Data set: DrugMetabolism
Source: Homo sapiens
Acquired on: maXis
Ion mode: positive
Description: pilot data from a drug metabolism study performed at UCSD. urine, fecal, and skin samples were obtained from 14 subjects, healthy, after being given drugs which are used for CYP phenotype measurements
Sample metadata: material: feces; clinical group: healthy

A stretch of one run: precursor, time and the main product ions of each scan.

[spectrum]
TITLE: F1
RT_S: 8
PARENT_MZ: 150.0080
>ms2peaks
150.009	87
122.016	34
105.035	100

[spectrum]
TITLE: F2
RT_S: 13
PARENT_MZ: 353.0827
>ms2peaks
351.075	7
305.084	8
281.073	13
273.067	9
272.064	100
268.000	7
265.069	10
264.077	57
263.058	22
254.049	8
242.058	14
204.063	11
203.055	20
200.043	9
198.006	8
183.048	7
182.031	11
173.034	12

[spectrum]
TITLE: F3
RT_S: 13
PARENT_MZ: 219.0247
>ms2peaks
219.024	71
209.048	49
208.041	11
200.045	100
197.017	8
191.038	63
186.010	12
182.032	8
177.010	7
173.021	8
168.003	11
161.994	7
161.026	18
155.023	18
146.997	7
144.094	7
140.022	7
130.084	6

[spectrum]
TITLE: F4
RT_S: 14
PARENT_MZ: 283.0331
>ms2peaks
263.058	4
245.050	5
200.044	11
193.054	18
192.054	100
191.034	5
185.031	4
184.049	5
183.048	43
174.043	5
162.043	13

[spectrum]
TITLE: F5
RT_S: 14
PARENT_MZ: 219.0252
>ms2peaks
219.025	83
209.049	28
208.065	5
201.114	6
201.085	7
200.093	7
200.042	100
195.047	5
191.037	19
182.033	7
177.104	9
177.011	6
175.115	6
170.025	6
167.026	9
164.034	9
161.026	8
156.030	10

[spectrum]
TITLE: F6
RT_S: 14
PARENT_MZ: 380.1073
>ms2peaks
290.076	28
209.048	4
203.051	100
201.049	7
200.042	71
191.038	10

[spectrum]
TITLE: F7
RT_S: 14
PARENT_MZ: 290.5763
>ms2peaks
209.047	12
200.042	100
191.037	23
170.032	6
155.025	6

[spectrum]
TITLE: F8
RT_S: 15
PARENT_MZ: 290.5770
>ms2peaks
209.047	9
201.046	5
200.042	100
191.038	21
170.033	5
155.025	6

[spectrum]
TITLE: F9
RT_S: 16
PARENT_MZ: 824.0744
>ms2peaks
645.003	8
644.013	100
502.580	4
421.518	4
367.079	5
365.102	5
322.048	4
275.038	4
204.052	10
203.050	97

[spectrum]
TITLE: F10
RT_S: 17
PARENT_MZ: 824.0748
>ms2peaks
645.011	18
644.012	68
622.029	7
526.575	4
463.682	5
431.054	4
365.103	10
353.089	4
307.035	4
205.062	5
204.054	12
203.051	100

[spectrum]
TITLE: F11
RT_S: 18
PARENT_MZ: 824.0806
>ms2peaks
701.074	7
654.021	7
645.010	17
644.007	66
643.444	11
610.592	6
601.026	9
589.484	5
582.824	7
568.097	8
548.661	6
528.161	7
461.032	5
365.110	7
312.951	5
309.060	5
203.051	100
201.037	6

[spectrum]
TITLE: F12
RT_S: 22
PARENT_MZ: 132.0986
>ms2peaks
132.098	24
122.013	13
113.960	6
86.092	100

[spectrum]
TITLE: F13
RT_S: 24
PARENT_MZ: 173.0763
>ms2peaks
173.077	100
167.972	5
162.964	8
146.996	9
131.927	7
118.013	12
101.001	7
84.957	6

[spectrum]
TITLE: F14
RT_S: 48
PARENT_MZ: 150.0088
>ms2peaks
132.001	95
105.030	100

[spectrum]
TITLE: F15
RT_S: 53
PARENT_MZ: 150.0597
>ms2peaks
150.062	100
136.930	44
131.999	43
106.031	52
105.029	33
81.023	41

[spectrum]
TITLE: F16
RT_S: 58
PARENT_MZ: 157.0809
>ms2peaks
157.083	100
144.962	6
142.980	14
139.020	7
138.033	6
133.979	5

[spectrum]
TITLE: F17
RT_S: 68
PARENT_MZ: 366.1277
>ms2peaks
359.800	100
344.103	79
216.100	70
163.082	73

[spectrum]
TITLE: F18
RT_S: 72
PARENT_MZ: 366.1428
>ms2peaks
366.140	100
361.871	14
336.917	14
326.966	15
325.848	12
317.870	15
292.900	25
287.181	15
255.138	13
244.859	14
243.101	22
239.231	12

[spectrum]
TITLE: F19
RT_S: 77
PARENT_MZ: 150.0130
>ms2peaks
150.009	95
135.178	39
132.002	63
131.990	73
127.034	100
126.040	68
106.030	49

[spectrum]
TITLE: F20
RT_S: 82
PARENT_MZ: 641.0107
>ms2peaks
602.038	60
583.004	80
557.998	83
556.814	63
537.176	100
529.853	63
493.896	77
488.799	60
480.808	70
478.332	87
454.328	100
337.104	60
326.119	70
325.195	77

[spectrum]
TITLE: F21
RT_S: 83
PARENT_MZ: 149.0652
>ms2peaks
126.032	78
106.025	100
105.031	42

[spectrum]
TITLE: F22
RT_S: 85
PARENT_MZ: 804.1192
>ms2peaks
716.606	6
699.860	5
644.028	11
628.907	5
621.992	6
620.402	8
603.755	6
569.786	6
569.040	6
564.775	4
540.785	5
493.895	5
379.973	7
233.080	7
231.058	8
184.102	20
183.097	100
179.066	6

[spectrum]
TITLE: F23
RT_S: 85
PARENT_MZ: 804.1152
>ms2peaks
802.300	5
644.004	17
614.938	5
559.021	5
448.016	8
426.074	5
184.098	12
183.097	100

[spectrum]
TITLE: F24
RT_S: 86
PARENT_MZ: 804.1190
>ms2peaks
645.013	10
644.012	16
599.304	4
593.012	6
184.102	15
183.097	100

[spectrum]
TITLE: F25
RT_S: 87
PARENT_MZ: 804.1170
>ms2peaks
644.005	12
619.440	4
535.040	5
185.104	5
184.099	14
183.097	100

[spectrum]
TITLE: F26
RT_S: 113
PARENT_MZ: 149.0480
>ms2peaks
131.926	73
115.072	100
105.959	92
105.029	81
93.016	73

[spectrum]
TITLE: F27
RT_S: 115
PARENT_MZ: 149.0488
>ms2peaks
115.942	79
105.033	100
78.994	46

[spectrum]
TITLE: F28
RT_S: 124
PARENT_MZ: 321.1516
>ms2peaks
321.154	100
319.220	4
319.114	3
304.142	6
303.140	42
237.080	4
216.990	6
213.085	4
213.039	4
205.085	4
190.071	6
170.989	4
170.056	4
163.082	4
160.990	6
156.091	4
146.967	4
85.059	5

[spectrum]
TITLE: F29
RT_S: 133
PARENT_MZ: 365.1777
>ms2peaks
365.179	100
362.053	3
348.170	6
347.165	16
339.915	4
337.025	3
321.122	8
315.042	4
277.000	5
276.155	5
257.069	4
244.105	6
239.238	3
226.050	5
193.140	3
167.014	3
144.043	3
137.055	3

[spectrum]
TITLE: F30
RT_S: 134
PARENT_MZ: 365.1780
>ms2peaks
365.177	100
349.177	4
348.178	5
347.163	29
330.062	3
323.087	4
305.139	3
288.093	3
220.831	3
210.002	3
209.048	3
204.066	3
203.022	3
200.051	4
185.081	4
169.100	4
167.065	3
145.020	3
